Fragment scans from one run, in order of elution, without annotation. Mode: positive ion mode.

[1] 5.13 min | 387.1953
strong (>30%): 175.016 128.930 151.103 119.089 151.067 155.967 312.153 131.077 186.088 148.116

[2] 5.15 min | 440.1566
strong (>30%): 178.077 100.110 437.201 315.722 275.057 273.341 268.116 330.928 158.149 258.948

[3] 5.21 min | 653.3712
strong (>30%): 437.193 438.197
medium (5-30%): 439.201 348.228 191.806 243.852 147.130 404.214 406.900 487.331

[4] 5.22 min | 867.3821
strong (>30%): 453.165
medium (5-30%): 454.170 455.166 437.185
weak (<5%): 319.272 454.276 410.876 456.169 171.884 283.095

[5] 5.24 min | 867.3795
strong (>30%): 453.164 455.158
medium (5-30%): 440.175 438.188 454.167 199.982 298.871 259.092 285.141 338.890

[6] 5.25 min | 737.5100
strong (>30%): 498.213 463.065 177.008 444.357 437.994 352.994 484.755 566.958 343.014 209.064

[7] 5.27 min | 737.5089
strong (>30%): 737.502
medium (5-30%): 540.511 332.810 93.931 166.926 210.983 399.208 464.450 666.877 144.929

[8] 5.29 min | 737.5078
strong (>30%): 171.108 564.780 561.724 516.770 365.245 290.103 720.233 616.364 488.315 146.158

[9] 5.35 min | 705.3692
strong (>30%): 437.191
medium (5-30%): 438.192 527.023 291.166 497.257 346.865 604.007 622.754 113.061 303.114

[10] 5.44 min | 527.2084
strong (>30%): 321.113 385.131 323.135 289.158 147.081 263.136 245.045 148.086 259.127 325.175

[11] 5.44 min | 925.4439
strong (>30%): 437.190
medium (5-30%): 438.193 922.005 439.204 790.010
weak (<5%): 303.120 923.016 677.974 922.967 435.929

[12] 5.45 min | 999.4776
strong (>30%): 421.197 511.229
medium (5-30%): 422.200 512.231 423.203 418.188
weak (<5%): 513.234 439.206 418.689 437.161

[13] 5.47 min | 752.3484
strong (>30%): 421.196 147.081 511.220
medium (5-30%): 455.168 289.154 418.192 437.158 307.169 422.199 265.157

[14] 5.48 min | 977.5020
strong (>30%): 289.156 381.203 307.167 147.079 265.156 325.178 471.237 223.109 115.038
medium (5-30%): 266.163

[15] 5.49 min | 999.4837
strong (>30%): 421.196 511.228
medium (5-30%): 422.198 512.231 423.205
weak (<5%): 439.210 513.229 418.187 419.190 473.186

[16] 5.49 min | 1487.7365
strong (>30%): 511.229 421.196 422.198 512.229
medium (5-30%): 513.232 423.205
weak (<5%): 439.208 382.213 617.290 440.209

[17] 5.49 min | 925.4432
strong (>30%): 437.191
medium (5-30%): 922.016 438.195 436.176 923.012 923.021 275.089 677.986 789.993 303.123

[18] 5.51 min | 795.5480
strong (>30%): 795.545
medium (5-30%): 323.160 421.199 221.963 206.164 412.345 290.934 236.110 574.389 187.821

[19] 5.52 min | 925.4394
strong (>30%): 922.011 437.192
medium (5-30%): 923.021 565.960 789.993 453.211 677.979 633.919 309.192 436.669

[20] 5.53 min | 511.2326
strong (>30%): 423.211
medium (5-30%): 234.190 421.192 259.022 165.146 335.170 346.224 388.970 269.034 352.146

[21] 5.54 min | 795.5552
strong (>30%): 608.502 793.258 223.124 292.226 735.910 424.209 538.098 549.912 101.009 256.886

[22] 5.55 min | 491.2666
strong (>30%): 269.183 345.202 253.152 297.186 251.135 121.065 173.098 327.189 267.174 130.081

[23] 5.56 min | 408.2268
strong (>30%): 134.026 118.962 162.005 136.971 120.977 111.114 116.999 333.704 126.116 259.112

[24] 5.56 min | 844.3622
strong (>30%): 423.216 513.238 424.223 421.187
medium (5-30%): 511.241 514.249 419.833 393.190 401.159 227.045

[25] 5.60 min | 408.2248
strong (>30%): 134.029 162.005 120.977 105.000 192.937 238.855 212.143 214.918 314.252 310.884

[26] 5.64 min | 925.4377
strong (>30%): 922.013 923.013 437.195
medium (5-30%): 513.153 439.199 677.995 550.104 139.830 406.250 486.470

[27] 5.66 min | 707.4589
strong (>30%): 707.450 386.948 438.313 662.436 151.126 437.183 670.872
medium (5-30%): 632.734 439.320 392.314

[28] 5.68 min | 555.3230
strong (>30%): 289.150 233.094 290.158 322.910 358.155
medium (5-30%): 308.377 255.234 292.213 247.928 267.815

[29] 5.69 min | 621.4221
strong (>30%): 621.417
medium (5-30%): 405.176 289.155 210.997 411.187 367.142 286.151 390.161 200.946 215.064

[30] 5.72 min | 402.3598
strong (>30%): 283.263 284.265 191.035 145.061 282.807 96.049 303.090 323.203
medium (5-30%): 189.100 339.124

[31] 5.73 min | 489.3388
strong (>30%): 489.337
medium (5-30%): 278.200 315.015 206.100 287.131 133.104 188.113 178.068 354.825 417.153

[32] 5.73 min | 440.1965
strong (>30%): 166.000 124.953 105.978 105.003 167.995
medium (5-30%): 152.949 112.121 125.130 189.993 101.996

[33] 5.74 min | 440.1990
strong (>30%): 165.997 105.977 105.000 134.026 96.926 124.917 168.942 126.948 124.956
medium (5-30%): 102.988

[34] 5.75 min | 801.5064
strong (>30%): 801.508
medium (5-30%): 798.566 270.070 205.908 552.221 363.171 494.165 421.196 111.037 683.707

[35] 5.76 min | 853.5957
strong (>30%): 853.585 437.886 702.756 134.066 710.635 444.739 577.868 638.841 465.166 834.147

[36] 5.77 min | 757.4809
strong (>30%): 419.234 489.891 340.964 367.134 495.217 415.103 276.860 287.104 230.111 419.486

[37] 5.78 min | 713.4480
strong (>30%): 713.445
medium (5-30%): 112.044 315.167 479.242 320.850 349.830 248.094 711.320 616.814 644.488

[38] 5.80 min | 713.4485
strong (>30%): 713.445
medium (5-30%): 231.060 326.083 407.181 392.830 559.979 215.070 382.921 507.285 639.228

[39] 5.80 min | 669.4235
strong (>30%): 669.416
medium (5-30%): 407.176 391.199 230.129 343.194 169.088 271.069 408.194 271.046 341.916

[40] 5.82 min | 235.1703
strong (>30%): 179.106 163.073 107.046 135.081
medium (5-30%): 105.027 156.990 108.995 128.061 191.106 125.982

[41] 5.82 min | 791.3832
strong (>30%): 407.179 408.183
medium (5-30%): 409.189 167.196 625.389 230.202 243.125 288.181 183.089 570.042

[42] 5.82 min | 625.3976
strong (>30%): 625.393
medium (5-30%): 407.186 111.040 139.071 301.156 283.001 287.134 200.093 262.106 315.159

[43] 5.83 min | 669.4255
strong (>30%): 407.176 257.129 509.789 111.043 315.163 226.955 597.329 437.194 609.184 374.962

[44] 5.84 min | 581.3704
strong (>30%): 581.366
medium (5-30%): 331.182 200.102 243.967 319.168 289.083 118.976 140.079 322.069 102.133

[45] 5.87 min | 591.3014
strong (>30%): 307.139 308.142
medium (5-30%): 401.960 454.211 293.138 132.175 260.141 307.207 143.052 213.816

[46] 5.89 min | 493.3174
strong (>30%): 493.310
medium (5-30%): 200.937 491.319 302.183 452.478 232.014 197.132 489.028 127.034 216.945

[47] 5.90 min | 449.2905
strong (>30%): 449.284
medium (5-30%): 370.017 149.023 194.195 351.124 143.078 386.873 366.875 259.996 349.726

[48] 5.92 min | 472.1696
strong (>30%): 167.007 103.063
medium (5-30%): 102.052 106.984 405.161 369.138 387.151 351.137 149.980 418.846

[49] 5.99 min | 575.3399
strong (>30%): 299.160
medium (5-30%): 417.956 297.058 401.906 443.737 140.071 234.761 573.352 315.150 485.251

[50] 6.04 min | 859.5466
strong (>30%): 859.542 357.151 518.985 226.943 421.183 482.775
medium (5-30%): 255.125 371.168 265.955 106.980

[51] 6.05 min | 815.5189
strong (>30%): 815.510
medium (5-30%): 184.103 520.546 129.988 279.216 359.199 488.332 477.229 271.157 727.693

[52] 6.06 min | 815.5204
strong (>30%): 815.510
medium (5-30%): 372.377 605.286 662.351 371.160 129.095 243.116 327.911 386.266 155.058

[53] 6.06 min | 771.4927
strong (>30%): 771.487
medium (5-30%): 464.870 487.150 226.952 660.999 769.530 331.141 394.323 331.185 765.449

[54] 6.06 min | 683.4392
strong (>30%): 683.432 680.486 259.115 171.063 297.919 199.088 563.069
medium (5-30%): 505.749 596.042 369.870

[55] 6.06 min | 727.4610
strong (>30%): 727.455
medium (5-30%): 641.355 567.868 200.100 653.203 155.078 423.179 344.911 371.168 230.111

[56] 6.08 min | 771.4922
strong (>30%): 771.488
medium (5-30%): 685.389 271.157 507.317 291.189 216.096 480.247 421.213 570.476 710.603

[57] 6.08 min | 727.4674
strong (>30%): 354.889 408.938 463.233 185.074 490.760 325.250 462.201 287.128 289.362 347.155

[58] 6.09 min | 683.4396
strong (>30%): 683.436
medium (5-30%): 152.113 215.085 155.065 199.096 261.099 326.975 201.075 403.235 597.332

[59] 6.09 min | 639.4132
strong (>30%): 639.407
medium (5-30%): 344.952 144.039 593.334 105.072 308.790 387.065 257.190 284.923 380.821

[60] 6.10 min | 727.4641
strong (>30%): 727.458
weak (<5%): 155.063 419.179 215.079 601.327 303.142 199.086 723.508 257.130 641.358

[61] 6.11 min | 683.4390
strong (>30%): 683.432
medium (5-30%): 611.338 597.320 199.086 287.140
weak (<5%): 419.223 171.063 391.197 598.330 328.113

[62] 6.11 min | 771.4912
strong (>30%): 771.492
medium (5-30%): 333.969 705.935 670.412 371.149 511.197 133.980 393.213 463.232 341.085

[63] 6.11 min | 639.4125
strong (>30%): 639.405
medium (5-30%): 553.298 361.174 607.353 199.096 635.886 172.078 162.926 283.272 322.885

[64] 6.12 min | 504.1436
strong (>30%): 134.026 135.035 167.005
medium (5-30%): 198.975 116.997 103.056 102.001 102.056 106.986 107.020

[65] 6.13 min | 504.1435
strong (>30%): 134.025 135.033
medium (5-30%): 102.001 101.047 117.002 198.977 167.005 149.919 97.925 141.071

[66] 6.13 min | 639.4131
strong (>30%): 639.405
medium (5-30%): 361.187 301.150 200.103 375.197 553.292 171.059 279.044 362.183
weak (<5%): 170.091

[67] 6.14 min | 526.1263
strong (>30%): 250.169 301.145 298.798 192.015 124.036 302.134 190.994 204.963 242.988 396.178

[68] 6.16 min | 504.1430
strong (>30%): 161.043 104.960 261.146 317.024 103.066 261.047 322.899 96.870 424.154 403.174

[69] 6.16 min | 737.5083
strong (>30%): 737.501 325.174
medium (5-30%): 553.601 350.187 169.971 115.072 305.890 318.223 596.099 417.507

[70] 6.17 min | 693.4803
strong (>30%): 693.474
medium (5-30%): 584.739 60.000 419.178
weak (<5%): 301.140 215.864 240.809 296.854 458.919 469.110

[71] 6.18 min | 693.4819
strong (>30%): 693.472
medium (5-30%): 301.143 546.473 567.630 691.377 189.045 417.218 419.180 330.160 510.864

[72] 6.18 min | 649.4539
strong (>30%): 649.445
medium (5-30%): 301.142
weak (<5%): 518.762 537.114 496.813 244.240 395.098 632.347 645.705 278.944

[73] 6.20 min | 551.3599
strong (>30%): 551.353
medium (5-30%): 465.245 287.146 127.036 111.042 142.061 199.094 331.171 186.085 466.247

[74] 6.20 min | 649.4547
strong (>30%): 649.449
weak (<5%): 207.011 312.142 309.829 509.744 588.455 647.443 350.955 442.060 488.855

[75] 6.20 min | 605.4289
strong (>30%): 605.421
medium (5-30%): 437.233
weak (<5%): 496.330 207.791 104.999 203.251 524.258 263.978 70.064 339.154

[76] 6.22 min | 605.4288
strong (>30%): 605.423
medium (5-30%): 437.221 46.054 545.186 319.176 544.610
weak (<5%): 560.079 341.217 393.936 255.055

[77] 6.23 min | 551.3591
strong (>30%): 551.353
medium (5-30%): 127.036 271.148 548.374 214.119 254.916 215.084 171.059 233.095 241.876

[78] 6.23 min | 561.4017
strong (>30%): 561.397
weak (<5%): 394.195 434.689 490.804 559.133 521.265 366.940 289.162 491.214 393.227

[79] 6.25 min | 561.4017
strong (>30%): 561.397
weak (<5%): 548.207 521.711 262.303 308.165 559.435 119.043 244.077 405.168 518.801

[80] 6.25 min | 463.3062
strong (>30%): 463.301
medium (5-30%): 127.037 171.069 129.053 361.247 308.025 135.082 203.065 335.682 256.154

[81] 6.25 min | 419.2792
strong (>30%): 419.273
medium (5-30%): 293.137 76.933 225.106 258.203 272.927 339.225 347.872 155.064 362.012

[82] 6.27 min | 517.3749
strong (>30%): 517.370
medium (5-30%): 349.186
weak (<5%): 309.151 321.110 346.199 443.758 166.004 405.064 189.977 287.051

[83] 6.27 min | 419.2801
strong (>30%): 419.278
medium (5-30%): 95.084 130.004 162.992 299.825 239.093 330.997 341.269 119.004 297.195

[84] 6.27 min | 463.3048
strong (>30%): 463.303
medium (5-30%): 422.227 245.122 85.974 278.005 315.206 154.054 337.123 359.800 415.189

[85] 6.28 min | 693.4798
strong (>30%): 693.470
medium (5-30%): 172.002 221.854 255.088 398.207 241.004 202.022 412.310 344.158 359.245

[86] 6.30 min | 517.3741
strong (>30%): 517.370
medium (5-30%): 368.937 272.092 281.844 166.996 330.179 216.143 242.905 425.267 295.170

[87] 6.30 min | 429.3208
strong (>30%): 429.320
medium (5-30%): 145.049 261.131 400.904 202.104 202.832 98.014 339.088 343.199 383.346

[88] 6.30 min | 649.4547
strong (>30%): 649.451
medium (5-30%): 322.374 243.107 585.227 427.309 559.189 638.379 235.047 261.060 368.256

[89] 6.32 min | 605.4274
strong (>30%): 605.420
medium (5-30%): 128.948 468.904 253.836 590.669 323.224 178.874 472.345 541.214 335.157

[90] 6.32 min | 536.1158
strong (>30%): 167.007 134.027 103.062 102.052 168.002 383.942
medium (5-30%): 57.962 408.177 153.013 70.020

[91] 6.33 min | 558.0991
strong (>30%): 188.987 285.181 278.123 159.044 313.201 232.943 205.020 104.118 155.071 222.019

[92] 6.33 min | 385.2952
strong (>30%): 385.290
medium (5-30%): 240.874 294.226 217.097 206.871 309.199 175.958 256.172 281.964 286.730

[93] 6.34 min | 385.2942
strong (>30%): 385.289
medium (5-30%): 160.110 102.088 235.019 159.071 229.142 151.086 340.772 133.097 265.153

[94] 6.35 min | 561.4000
strong (>30%): 561.393
medium (5-30%): 293.172 294.175 157.015 492.271 462.503 353.199 517.127 419.151 355.282

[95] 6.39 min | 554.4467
strong (>30%): 340.319 283.262 123.117 341.323
medium (5-30%): 554.453 551.343 102.093 220.930 115.047 312.846

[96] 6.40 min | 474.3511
strong (>30%): 474.350 168.080 438.265 95.967 282.914 359.784 314.307 146.055 371.364 202.914

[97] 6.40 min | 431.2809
strong (>30%): 429.320
medium (5-30%): 311.294 365.953 283.993 311.324 368.365 222.896 286.033 371.234 133.104

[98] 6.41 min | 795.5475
strong (>30%): 795.539
medium (5-30%): 598.762 548.836 656.423 211.938 247.052 432.795 616.350 396.707 274.930

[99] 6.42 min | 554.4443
strong (>30%): 340.319 123.120 283.265 551.365
medium (5-30%): 427.264 349.152 102.093 206.943 235.023 257.845

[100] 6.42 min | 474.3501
strong (>30%): 360.049 460.735 259.798 218.181 73.978 279.058 471.348 239.145 205.018 119.085

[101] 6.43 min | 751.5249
strong (>30%): 751.515
medium (5-30%): 709.373 710.366 712.374 261.051 307.082 477.217 133.086 300.860 711.434

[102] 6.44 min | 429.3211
strong (>30%): 429.318
medium (5-30%): 184.882 158.964 295.256 415.830 130.963 368.375 146.091 349.883 207.118

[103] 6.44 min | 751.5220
strong (>30%): 751.513
medium (5-30%): 709.384 711.383 710.371
weak (<5%): 636.420 577.194 156.833 343.081 695.345 711.458

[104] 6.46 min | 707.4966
strong (>30%): 707.488
weak (<5%): 237.736 562.149 583.854 134.093 597.573 647.999 184.884 220.060 360.203

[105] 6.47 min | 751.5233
strong (>30%): 751.519 711.378 709.370
medium (5-30%): 712.361 710.376 584.671 363.819 433.117 82.059 362.829

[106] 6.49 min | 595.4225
strong (>30%): 309.201 310.206
medium (5-30%): 346.150 102.056 532.299 476.231 267.019 311.200 380.148 592.312

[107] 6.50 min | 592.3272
strong (>30%): 309.201 267.021 323.090 420.170 380.148 476.239 102.053 592.319 291.120 323.058

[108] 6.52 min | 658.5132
strong (>30%): 269.208 656.344 168.933 486.303 208.935 314.909 467.901 177.119 307.141 135.077

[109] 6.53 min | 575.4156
strong (>30%): 575.413
medium (5-30%): 393.203
weak (<5%): 507.904 335.050 479.331 527.952 404.178 349.164 406.322 301.126

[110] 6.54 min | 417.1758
strong (>30%): 390.158 392.155 297.127 111.088 251.041 254.117 320.051 298.132 354.180 220.096

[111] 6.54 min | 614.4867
strong (>30%): 437.241 123.108 74.966 367.973 504.090 184.892 269.874 339.150 177.164 260.163

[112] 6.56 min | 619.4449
strong (>30%): 619.437
medium (5-30%): 408.230 437.128 341.092 379.102 135.964 382.232 335.127 331.217 576.830

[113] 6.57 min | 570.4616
strong (>30%): 368.349 369.352 385.222 357.338 157.112 309.211 133.084 387.178 102.087 311.286

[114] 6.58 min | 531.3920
strong (>30%): 531.386
weak (<5%): 349.181 350.184 284.822 182.110 351.186 123.119 432.037 105.000 344.930

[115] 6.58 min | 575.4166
strong (>30%): 575.409
medium (5-30%): 315.202 364.211 174.131 319.717 175.908 243.113 572.840 501.354 507.335

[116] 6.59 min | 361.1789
strong (>30%): 133.064 189.125
medium (5-30%): 190.136 122.094 229.068 249.146 76.012 301.167 105.070 183.013

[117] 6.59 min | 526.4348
strong (>30%): 133.088 336.345 349.815 155.056 498.817 219.049 369.364 385.191 239.077 157.839

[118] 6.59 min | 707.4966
strong (>30%): 120.086 391.152 142.080 361.152 493.077 157.095 142.980 141.066 338.821 143.137

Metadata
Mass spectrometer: maXis
Dose: 10 µM
Extract: methanol
Run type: standard
Data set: NIH Pharmacologically Active Library
